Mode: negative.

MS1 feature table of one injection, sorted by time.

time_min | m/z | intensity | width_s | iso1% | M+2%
1.62 | 511.900 | 8.1e0 | 6 | - | -
1.63 | 870.941 | 3.4e1 | 3 | - | -
1.63 | 346.823 | 3.0e1 | 5 | - | -
1.63 | 479.955 | 1.5e1 | 7 | - | -
1.64 | 168.889 | 2.5e1 | 11 | - | -
1.64 | 807.932 | 1.9e1 | 7 | - | -
1.64 | 686.928 | 1.3e1 | 3 | - | -
1.65 | 425.869 | 1.2e1 | 5 | - | -
1.65 | 359.386 | 1.1e1 | 5 | - | -
1.65 | 229.031 | 7.4e0 | 7 | - | -
1.66 | 278.071 | 3.4e1 | 8 | - | -
1.66 | 744.010 | 1.9e1 | 7 | - | -
1.66 | 105.961 | 1.1e1 | 3 | - | -
1.67 | 1136.015 | 3.8e1 | 9 | - | -
1.67 | 834.971 | 3.1e1 | 5 | 55 | 59
1.67 | 765.989 | 2.8e1 | 4 | - | -
1.67 | 820.145 | 2.1e1 | 5 | - | -
1.67 | 179.883 | 1.7e1 | 5 | - | -
1.67 | 363.023 | 1.4e1 | 4 | - | -
1.67 | 1103.037 | 1.3e1 | 4 | - | -
1.67 | 798.017 | 1.3e1 | 3 | - | -
1.67 | 814.017 | 1.2e1 | 3 | - | -
1.67 | 876.911 | 6.1e0 | 4 | - | -
1.67 | 850.934 | 2.4e1 | 7 | - | -
1.67 | 455.993 | 2.3e1 | 4 | - | -
1.67 | 1528.997 | 1.7e1 | 4 | 47 | -
1.67 | 1141.007 | 1.3e1 | 4 | - | -
1.67 | 620.009 | 9.6e0 | 6 | - | -
1.68 | 195.971 | 3.6e1 | 6 | - | -
1.68 | 1115.043 | 2.5e1 | 11 | 107 | -
1.68 | 475.938 | 2.4e1 | 6 | - | -
1.68 | 359.224 | 2.2e1 | 8 | - | -
1.68 | 760.021 | 1.9e1 | 5 | - | -
1.68 | 600.018 | 1.3e1 | 4 | - | -
1.68 | 163.986 | 1.1e1 | 3 | - | -
1.68 | 503.910 | 6.1e0 | 4 | - | -
1.68 | 841.896 | 5.1e0 | 4 | - | -
1.69 | 1138.014 | 2.8e1 | 8 | - | -
1.69 | 511.996 | 2.6e1 | 7 | - | -
1.69 | 638.118 | 2.2e1 | 5 | - | -
1.69 | 1076.108 | 2.0e1 | 5 | - | -
1.69 | 330.980 | 1.6e1 | 5 | - | -
1.69 | 1526.025 | 1.2e1 | 7 | - | -
1.69 | 1586.022 | 5.1e0 | 4 | - | -
1.70 | 849.921 | 3.5e1 | 7 | - | -
1.70 | 1491.068 | 1.1e1 | 3 | - | -
1.70 | 119.038 | 6.1e0 | 4 | - | -
1.71 | 179.995 | 3.5e1 | 13 | - | -
1.71 | 520.084 | 1.8e1 | 4 | - | -
1.71 | 275.991 | 1.7e1 | 7 | - | -
1.71 | 809.946 | 1.1e1 | 6 | - | -
1.71 | 1099.049 | 8.1e0 | 5 | - | -
1.72 | 509.919 | 1.4e1 | 7 | - | -
1.72 | 413.945 | 7.5e0 | 4 | - | -
1.72 | 847.944 | 4.1e0 | 3 | - | -
1.73 | 762.117 | 3.1e1 | 3 | - | -
1.73 | 1128.019 | 2.4e1 | 3 | - | -
1.73 | 552.062 | 7.1e0 | 6 | - | -
1.73 | 773.960 | 3.2e1 | 3 | - | -
1.73 | 452.954 | 1.7e1 | 4 | - | -
1.74 | 128.034 | 3.5e1 | 8 | - | -
1.74 | 276.978 | 1.7e1 | 3 | - | -
1.74 | 525.024 | 1.5e1 | 5 | - | -
1.74 | 970.200 | 1.3e1 | 6 | - | -
1.75 | 493.942 | 2.4e1 | 3 | - | -
1.75 | 546.861 | 9.1e0 | 5 | - | -
1.78 | 152.897 | 2.1e1 | 5 | - | -
1.78 | 162.890 | 6.1e0 | 3 | - | -
1.78 | 1075.336 | 8.1e0 | 3 | - | -
1.79 | 1045.293 | 2.7e1 | 5 | - | -
1.79 | 102.056 | 1.3e1 | 6 | - | -
1.81 | 102.951 | 1.0e1 | 5 | - | -
1.83 | 382.021 | 1.1e1 | 5 | - | -
1.83 | 229.015 | 4.1e0 | 5 | - | -
1.84 | 116.926 | 1.3e1 | 14 | - | -
1.84 | 120.998 | 1.3e1 | 4 | - | -
1.84 | 457.987 | 6.1e0 | 3 | - | -
1.85 | 160.895 | 5.7e0 | 6 | - | -
1.87 | 352.008 | 3.2e1 | 3 | - | -
1.88 | 116.931 | 1.6e1 | 5 | - | -
1.89 | 306.076 | 2.7e1 | 4 | - | -
1.89 | 703.014 | 1.4e1 | 5 | - | -
1.89 | 631.180 | 3.6e1 | 4 | - | -
1.89 | 427.143 | 1.6e1 | 4 | - | -
1.89 | 171.948 | 6.1e0 | 5 | - | -
1.90 | 163.041 | 1.4e1 | 6 | - | -
1.90 | 134.988 | 6.1e0 | 6 | - | -
1.91 | 666.062 | 2.8e1 | 5 | - | -
1.92 | 132.871 | 4.7e0 | 6 | - | -
1.94 | 520.067 | 1.8e1 | 8 | - | -
1.95 | 103.920 | 1.0e1 | 3 | - | -
1.98 | 565.047 | 1.7e1 | 5 | - | -
1.98 | 490.069 | 8.1e0 | 2 | - | -
2.00 | 102.947 | 1.3e1 | 9 | - | -
2.00 | 730.118 | 7.1e0 | 5 | - | -
2.00 | 179.047 | 5.6e0 | 4 | - | -
2.00 | 162.974 | 8.1e0 | 4 | - | -
2.00 | 146.935 | 7.0e0 | 9 | - | -
2.03 | 161.889 | 3.0e0 | 4 | - | -
2.04 | 113.026 | 8.1e0 | 5 | - | -
2.05 | 183.019 | 1.0e1 | 4 | - | -
2.05 | 131.081 | 5.1e0 | 3 | - | -
2.05 | 114.054 | 2.0e1 | 3 | - | -
2.05 | 145.934 | 9.1e0 | 3 | - | -
2.06 | 183.013 | 1.4e1 | 5 | - | -
2.06 | 138.025 | 8.1e0 | 3 | - | -
2.06 | 162.895 | 7.1e0 | 3 | - | -
2.06 | 173.871 | 4.1e0 | 6 | - | -
2.06 | 143.037 | 3.0e0 | 4 | - | -
2.07 | 490.068 | 1.7e1 | 4 | - | -
2.07 | 1313.875 | 5.1e0 | 4 | - | -
2.07 | 699.088 | 4.1e0 | 4 | - | -
2.08 | 613.141 | 1.1e1 | 4 | - | -
2.08 | 103.917 | 9.2e0 | 4 | - | -
2.08 | 666.066 | 4.1e0 | 5 | - | -
2.10 | 217.854 | 7.1e0 | 4 | - | -
2.10 | 696.111 | 4.1e0 | 3 | - | -
2.11 | 174.883 | 5.1e0 | 4 | - | -
2.11 | 172.952 | 2.0e0 | 3 | - | -
2.11 | 548.066 | 4.1e0 | 3 | - | -
2.12 | 520.082 | 2.3e1 | 4 | - | -
2.12 | 612.145 | 1.6e1 | 5 | - | -
2.12 | 1385.392 | 6.1e0 | 5 | - | -
2.13 | 159.894 | 7.1e0 | 4 | - | -
2.14 | 134.987 | 4.1e0 | 3 | - | -
2.15 | 104.924 | 4.1e0 | 4 | - | -
2.15 | 111.008 | 2.0e0 | 5 | - | -
2.16 | 360.017 | 1.1e1 | 5 | - | -
2.16 | 162.886 | 8.1e0 | 7 | - | -
2.16 | 102.947 | 1.7e1 | 4 | - | -
2.16 | 103.921 | 1.4e1 | 4 | - | -
2.16 | 152.902 | 1.3e1 | 4 | - | -
2.17 | 156.902 | 5.1e0 | 5 | - | -
2.19 | 474.030 | 2.0e0 | 5 | - | -
2.20 | 101.026 | 7.1e0 | 3 | - | -
2.21 | 206.975 | 8.1e0 | 5 | - | -
2.21 | 146.933 | 4.2e0 | 2 | - | -
2.22 | 161.045 | 1.5e1 | 3 | - | -
2.22 | 147.064 | 1.2e1 | 3 | - | -
2.22 | 479.040 | 2.2e1 | 3 | - | -
2.22 | 141.020 | 1.6e1 | 2 | - | -
2.22 | 113.022 | 6.1e0 | 4 | - | -
2.23 | 116.928 | 1.5e1 | 6 | - | -
2.24 | 135.041 | 1.2e1 | 2 | - | -
2.24 | 162.982 | 1.1e1 | 6 | - | -
2.24 | 145.930 | 5.1e0 | 6 | - | -
2.25 | 580.148 | 1.3e1 | 4 | - | -
2.25 | 118.990 | 7.1e0 | 4 | - | -
2.25 | 112.982 | 4.1e0 | 7 | - | -
2.25 | 100.932 | 4.0e0 | 4 | - | -
2.27 | 116.924 | 1.4e1 | 10 | - | -
2.27 | 495.971 | 3.0e0 | 3 | - | -
2.28 | 360.019 | 1.0e1 | 3 | - | -
2.29 | 248.844 | 5.1e0 | 4 | - | -
2.30 | 644.116 | 1.1e1 | 4 | - | -
2.30 | 426.956 | 4.1e0 | 4 | - | -
2.31 | 259.013 | 2.0e1 | 4 | - | -
2.31 | 309.117 | 1.7e1 | 4 | - | -
2.31 | 442.001 | 1.2e1 | 4 | - | -
2.31 | 161.040 | 1.1e1 | 3 | - | -
2.32 | 446.022 | 3.6e1 | 3 | - | -
2.32 | 783.042 | 1.6e1 | 4 | - | -
2.32 | 574.061 | 1.4e1 | 4 | - | -
2.32 | 560.074 | 6.1e0 | 3 | - | -
2.36 | 183.009 | 1.0e1 | 4 | - | -
2.38 | 611.143 | 2.8e1 | 6 | - | -
2.38 | 152.896 | 1.0e1 | 4 | - | -
2.38 | 103.922 | 1.0e1 | 5 | - | -
2.38 | 183.014 | 2.0e1 | 17 | - | -
2.38 | 692.182 | 3.0e0 | 2 | - | -
2.40 | 643.108 | 1.0e1 | 4 | - | -
2.41 | 119.048 | 2.5e1 | 3 | - | -
2.44 | 229.021 | 5.1e0 | 3 | - | -
2.44 | 102.949 | 1.6e1 | 10 | - | -
2.46 | 161.045 | 2.5e1 | 4 | - | -
2.47 | 372.048 | 1.2e1 | 5 | - | -
2.48 | 173.879 | 8.1e0 | 5 | - | -
2.48 | 115.916 | 4.1e0 | 5 | - | -
2.49 | 305.067 | 4.1e0 | 5 | - | -
2.49 | 134.988 | 9.1e0 | 11 | - | -
2.49 | 128.928 | 3.0e0 | 5 | - | -
2.49 | 196.898 | 2.0e0 | 4 | - | -
2.52 | 611.138 | 2.3e1 | 6 | - | -
2.54 | 102.949 | 1.8e1 | 2 | - | -
2.55 | 620.011 | 6.1e0 | 3 | - | -
2.55 | 125.023 | 4.1e0 | 6 | - | -
2.56 | 122.024 | 1.7e1 | 3 | - | -
2.56 | 162.895 | 7.1e0 | 5 | - | -
2.57 | 176.033 | 1.8e1 | 3 | - | -
2.57 | 103.055 | 1.7e1 | 2 | - | -
2.57 | 262.854 | 6.1e0 | 5 | - | -
2.58 | 116.929 | 1.7e1 | 5 | - | -
2.58 | 411.030 | 1.6e1 | 4 | - | -
2.58 | 226.881 | 1.1e1 | 4 | - | -
2.60 | 733.007 | 7.1e0 | 4 | - | -
2.60 | 483.006 | 6.1e0 | 3 | - | -
2.60 | 853.063 | 4.1e0 | 3 | - | -
2.60 | 389.026 | 1.3e1 | 3 | - | -
2.62 | 134.986 | 7.1e0 | 5 | - | -
2.63 | 162.983 | 7.1e0 | 11 | - | -
2.63 | 159.890 | 5.1e0 | 4 | - | -
2.63 | 117.930 | 4.1e0 | 7 | - | -
2.64 | 112.992 | 3.0e0 | 4 | - | -
2.65 | 114.056 | 1.7e1 | 5 | - | -
2.65 | 611.125 | 1.3e1 | 4 | - | -
2.65 | 103.919 | 1.1e1 | 7 | - | -
2.66 | 152.905 | 9.1e0 | 3 | - | -
2.66 | 382.098 | 3.1e1 | 4 | - | -
2.66 | 134.990 | 9.1e0 | 5 | - | -
2.66 | 480.064 | 9.1e0 | 4 | - | -
2.66 | 458.812 | 3.0e0 | 3 | - | -
2.67 | 358.030 | 3.4e1 | 7 | - | -
2.67 | 158.971 | 5.1e0 | 3 | - | -
2.68 | 535.067 | 5.1e0 | 4 | - | -
2.68 | 307.860 | 3.0e0 | 5 | - | -
2.70 | 178.975 | 8.8e0 | 8 | - | -
2.70 | 565.048 | 7.1e0 | 4 | - | -
2.71 | 421.139 | 2.4e1 | 3 | - | -
2.71 | 115.918 | 2.0e0 | 4 | - | -
2.72 | 218.105 | 3.2e1 | 4 | - | -
2.72 | 479.048 | 9.7e0 | 4 | - | -
2.75 | 150.919 | 3.0e0 | 5 | - | -
2.76 | 121.038 | 7.4e0 | 3 | - | -
2.76 | 477.012 | 6.8e0 | 5 | - | -
2.76 | 1050.265 | 6.1e0 | 4 | - | -
2.76 | 150.907 | 3.0e0 | 5 | - | -
2.77 | 160.034 | 1.6e1 | 3 | - | -
2.77 | 406.033 | 1.3e1 | 5 | - | -
2.77 | 103.921 | 1.0e1 | 11 | - | -
2.77 | 536.115 | 5.1e0 | 4 | - | -
2.77 | 289.932 | 2.0e0 | 5 | - | -
2.77 | 128.930 | 4.1e0 | 4 | - | -
2.80 | 514.214 | 1.1e1 | 4 | - | -
2.80 | 315.111 | 1.0e1 | 3 | - | -
2.81 | 178.984 | 4.7e0 | 3 | - | -
2.82 | 261.005 | 9.1e0 | 3 | - | -
2.83 | 358.024 | 2.5e1 | 9 | - | -
2.83 | 393.977 | 1.1e1 | 3 | - | -
2.85 | 113.018 | 3.0e0 | 3 | - | -
2.86 | 162.983 | 8.7e0 | 5 | - | -
2.88 | 152.894 | 1.0e1 | 4 | - | -
2.88 | 182.018 | 1.0e1 | 3 | - | -
2.89 | 183.014 | 1.7e1 | 20 | - | -
2.92 | 118.989 | 9.1e0 | 2 | - | -
2.92 | 162.897 | 6.2e0 | 3 | - | -
2.92 | 278.079 | 2.0e0 | 4 | - | -
2.93 | 145.930 | 7.3e0 | 4 | - | -
2.94 | 478.076 | 2.8e1 | 3 | - | -
2.95 | 102.950 | 1.5e1 | 8 | - | -
2.95 | 162.980 | 6.3e0 | 4 | - | -
2.95 | 160.892 | 5.6e0 | 4 | - | -
2.95 | 518.021 | 4.1e0 | 3 | - | -
2.95 | 180.909 | 3.1e0 | 4 | - | -
2.96 | 245.868 | 2.0e0 | 7 | - | -
2.97 | 102.947 | 1.6e1 | 9 | - | -
2.97 | 781.123 | 1.1e1 | 4 | - | -
2.97 | 146.942 | 1.0e1 | 4 | - | -
2.97 | 134.987 | 1.0e1 | 7 | - | -
2.97 | 720.136 | 2.0e0 | 5 | - | -
2.98 | 136.868 | 3.0e0 | 6 | - | -
2.98 | 101.025 | 3.0e0 | 5 | - | -
2.99 | 472.151 | 1.9e1 | 4 | 47 | -
2.99 | 121.029 | 8.1e0 | 2 | - | -
2.99 | 134.866 | 4.1e0 | 4 | - | -
2.99 | 180.862 | 3.0e0 | 4 | - | -
3.00 | 101.933 | 3.0e0 | 3 | - | -
3.01 | 132.868 | 6.1e0 | 3 | - | -
3.01 | 159.894 | 3.0e0 | 6 | - | -
3.01 | 837.243 | 3.0e0 | 5 | - | -
3.02 | 100.930 | 4.1e0 | 3 | - | -
3.02 | 506.171 | 2.0e0 | 5 | - | -
3.03 | 322.098 | 3.2e1 | 3 | - | -
3.03 | 168.893 | 3.0e0 | 3 | - | -
3.04 | 134.993 | 6.9e0 | 4 | - | -
3.04 | 630.175 | 2.0e0 | 6 | - | -
3.05 | 160.895 | 5.1e0 | 7 | - | -
3.05 | 464.169 | 5.1e0 | 5 | - | -
3.05 | 121.025 | 3.0e0 | 5 | - | -
3.06 | 162.898 | 7.1e0 | 3 | - | -
3.06 | 611.133 | 7.1e0 | 5 | - | -
3.07 | 123.906 | 3.0e0 | 4 | - | -
3.08 | 116.928 | 2.7e1 | 28 | - | -
3.08 | 117.939 | 3.0e0 | 5 | - | -
3.08 | 131.075 | 2.0e0 | 3 | - | -
3.09 | 408.047 | 2.5e1 | 4 | - | -
3.09 | 118.945 | 4.1e0 | 3 | - | -
3.10 | 206.971 | 1.6e1 | 5 | - | -
3.10 | 146.936 | 1.0e1 | 4 | - | -
3.11 | 183.015 | 1.5e1 | 9 | - | -
3.12 | 306.074 | 1.7e1 | 4 | - | -
3.12 | 162.981 | 1.1e1 | 7 | - | -
3.12 | 129.929 | 4.1e0 | 2 | - | -
3.13 | 420.045 | 3.5e1 | 3 | - | -
3.13 | 102.951 | 1.5e1 | 9 | - | -
3.13 | 118.992 | 9.1e0 | 3 | - | -
3.13 | 112.987 | 6.1e0 | 2 | - | -
3.14 | 100.933 | 4.8e0 | 3 | - | -
3.15 | 393.102 | 3.9e1 | 4 | - | -
3.15 | 103.916 | 8.1e0 | 4 | - | -
3.15 | 118.995 | 4.1e0 | 5 | - | -
3.16 | 278.980 | 2.7e1 | 4 | - | -
3.16 | 423.053 | 2.3e1 | 2 | - | -
3.16 | 119.034 | 1.4e1 | 3 | - | -
3.16 | 151.904 | 3.0e0 | 4 | - | -
3.18 | 113.027 | 5.1e0 | 3 | - | -
3.20 | 358.025 | 1.3e1 | 5 | - | -
3.21 | 108.021 | 2.3e1 | 3 | - | -
3.21 | 401.997 | 8.8e0 | 4 | - | -
3.22 | 183.012 | 1.8e1 | 4 | - | -
3.22 | 109.028 | 1.1e1 | 4 | - | -
3.23 | 161.083 | 1.9e1 | 4 | - | -
3.23 | 163.040 | 9.1e0 | 3 | - | -
3.24 | 132.862 | 7.8e0 | 4 | - | -
3.24 | 118.999 | 5.1e0 | 3 | - | -
3.25 | 193.047 | 1.6e1 | 5 | - | -
3.25 | 103.925 | 7.1e0 | 4 | - | -
3.26 | 429.146 | 1.9e1 | 3 | - | -
3.26 | 134.986 | 6.1e0 | 8 | - | -
3.26 | 344.856 | 4.1e0 | 5 | - | -
3.26 | 142.951 | 4.1e0 | 5 | - | -
3.27 | 611.133 | 8.1e0 | 5 | - | -
3.28 | 102.948 | 1.8e1 | 8 | - | -
3.29 | 206.971 | 1.2e1 | 3 | - | -
3.29 | 103.916 | 1.0e1 | 5 | - | -
3.29 | 306.071 | 6.1e0 | 4 | - | -
3.30 | 388.075 | 3.0e1 | 4 | - | -
3.30 | 767.127 | 1.5e1 | 3 | - | -
3.31 | 183.013 | 1.4e1 | 4 | - | -
3.31 | 173.875 | 6.8e0 | 5 | - | -
3.31 | 118.998 | 3.4e0 | 4 | - | -
3.32 | 103.922 | 1.5e1 | 5 | - | -
3.33 | 519.152 | 5.1e0 | 4 | - | -
3.34 | 581.187 | 2.3e1 | 3 | - | -
3.37 | 784.148 | 3.3e1 | 7 | 39 | -
3.37 | 587.022 | 2.9e1 | 2 | - | -
3.39 | 452.055 | 3.9e1 | 3 | - | -
3.39 | 1491.194 | 3.2e1 | 2 | - | -
3.40 | 205.042 | 3.1e1 | 4 | - | -
3.40 | 1412.188 | 2.8e1 | 3 | - | -
3.40 | 893.089 | 1.5e1 | 5 | - | -
3.40 | 234.077 | 7.1e0 | 3 | - | -
3.41 | 529.006 | 3.9e1 | 3 | - | -
3.41 | 921.075 | 3.6e1 | 5 | - | -
3.41 | 928.102 | 3.3e1 | 2 | - | -
3.41 | 703.069 | 2.8e1 | 3 | - | -
3.41 | 152.896 | 2.2e1 | 3 | - | -
3.41 | 311.926 | 1.9e1 | 3 | - | -
3.42 | 332.012 | 1.3e1 | 4 | - | -
3.42 | 1000.116 | 8.1e0 | 4 | - | -
3.43 | 541.979 | 2.8e1 | 3 | - | -
3.43 | 464.049 | 2.4e1 | 4 | - | -
3.43 | 420.107 | 1.7e1 | 3 | - | -
3.45 | 579.158 | 2.9e1 | 2 | - | -
3.47 | 539.131 | 3.0e0 | 4 | - | -
3.48 | 902.266 | 3.5e1 | 3 | - | -
3.48 | 551.178 | 3.5e1 | 3 | - | -
3.49 | 277.068 | 2.4e1 | 2 | - | -
3.49 | 102.950 | 1.6e1 | 5 | - | -
3.50 | 464.043 | 1.4e1 | 2 | - | -
3.50 | 134.985 | 9.5e0 | 8 | - | -
3.52 | 385.110 | 2.2e1 | 5 | - | -
3.53 | 103.923 | 8.1e0 | 5 | - | -
3.53 | 134.873 | 4.1e0 | 7 | - | -
3.54 | 784.146 | 3.0e1 | 9 | - | -
3.54 | 624.146 | 2.8e1 | 4 | - | -
3.55 | 499.033 | 3.9e0 | 5 | - | -
3.59 | 178.980 | 1.1e1 | 5 | - | -
3.62 | 206.973 | 1.6e1 | 15 | - | -
3.62 | 173.869 | 6.1e0 | 6 | - | -
3.62 | 118.998 | 5.2e0 | 6 | - | -
3.63 | 493.108 | 1.5e1 | 4 | - | -
3.63 | 262.855 | 6.9e0 | 4 | - | -
3.64 | 117.929 | 6.1e0 | 6 | - | -
3.64 | 151.037 | 6.1e0 | 3 | - | -
3.65 | 494.091 | 9.1e0 | 7 | - | -
3.65 | 134.987 | 8.1e0 | 9 | - | -
3.65 | 1154.289 | 5.1e0 | 4 | - | -
3.67 | 162.981 | 9.1e0 | 4 | - | -
3.68 | 581.183 | 3.6e1 | 4 | - | -
3.68 | 448.057 | 1.8e1 | 3 | - | -
3.68 | 737.174 | 1.1e1 | 2 | - | -
3.68 | 132.870 | 5.1e0 | 3 | - | -
3.69 | 736.161 | 1.7e1 | 3 | - | -
3.69 | 484.034 | 1.1e1 | 5 | - | -
3.70 | 522.191 | 2.2e1 | 4 | - | -
3.70 | 183.015 | 1.7e1 | 8 | - | -
3.70 | 265.080 | 9.1e0 | 4 | - | -
3.70 | 103.923 | 7.2e0 | 10 | - | -
3.70 | 146.061 | 5.1e0 | 3 | - | -
3.71 | 190.052 | 1.3e1 | 4 | - | -
3.72 | 306.075 | 3.6e1 | 3 | - | -
3.72 | 159.897 | 4.1e0 | 5 | - | -
3.73 | 909.300 | 6.1e0 | 6 | - | -
3.73 | 765.128 | 4.1e0 | 5 | - | -
3.74 | 807.182 | 3.4e1 | 4 | - | -
3.74 | 763.174 | 2.4e1 | 3 | - | -
3.74 | 823.162 | 1.0e1 | 3 | - | -
3.74 | 162.989 | 1.0e1 | 5 | - | -
3.74 | 502.124 | 7.1e0 | 5 | - | -
3.74 | 402.100 | 6.1e0 | 5 | - | -
